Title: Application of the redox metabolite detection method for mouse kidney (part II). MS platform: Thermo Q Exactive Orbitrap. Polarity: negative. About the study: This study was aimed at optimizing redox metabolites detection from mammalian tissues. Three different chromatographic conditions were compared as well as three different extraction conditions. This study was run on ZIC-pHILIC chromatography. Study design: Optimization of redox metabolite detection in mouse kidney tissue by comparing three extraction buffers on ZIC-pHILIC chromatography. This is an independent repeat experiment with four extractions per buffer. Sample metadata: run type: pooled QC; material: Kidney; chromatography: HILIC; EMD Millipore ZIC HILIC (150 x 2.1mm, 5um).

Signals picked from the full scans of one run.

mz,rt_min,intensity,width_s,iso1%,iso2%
194.013,9.83,1.9e5,10,-,-
347.087,9.83,1.8e5,10,-,-
572.574,9.83,1.6e5,7,42,-
197.057,9.83,1.5e5,9,-,-
459.045,9.83,1.5e5,4,35,-
248.518,9.83,1.3e5,8,-,-
395.064,9.83,1.3e5,15,-,-
324.058,9.83,1.2e5,9,-,-
202.036,9.83,1.1e5,12,-,-
254.026,9.83,1.1e5,4,-,-
410.099,9.83,1.0e5,4,-,-
270.006,9.83,1.0e5,12,-,-
327.681,9.83,9.9e4,4,-,-
498.043,9.83,9.6e4,11,-,-
580.048,9.83,9.2e4,10,-,-
293.997,9.83,8.7e4,9,-,-
317.029,9.83,8.7e4,4,-,-
262.982,9.83,8.6e4,6,-,-
148.044,9.83,8.3e4,12,-,-
365.557,9.85,1.1e5,12,-,-
122.985,9.86,7.8e5,13,-,-
205.961,9.86,6.6e5,18,-,-
315.096,9.86,5.6e5,10,11,-
114.020,9.86,4.2e5,18,-,-
963.093,9.86,4.1e5,15,37,-
137.041,9.86,3.6e5,13,-,-
337.042,9.86,2.8e5,59,22,-
168.043,9.86,2.3e5,13,-,-
167.035,9.86,2.1e5,13,-,-
203.050,9.86,1.8e5,15,-,-
170.999,9.86,1.8e5,6,-,-
299.113,9.86,1.5e5,9,-,-
252.022,9.86,1.5e5,6,-,-
339.076,9.86,1.3e5,6,-,-
344.076,9.86,1.3e5,14,-,-
226.049,9.86,1.1e5,11,-,-
412.065,9.86,9.3e4,10,-,-
278.052,9.86,9.1e4,9,-,-
497.226,9.88,8.0e4,10,-,-
160.062,9.88,6.4e5,15,-,-
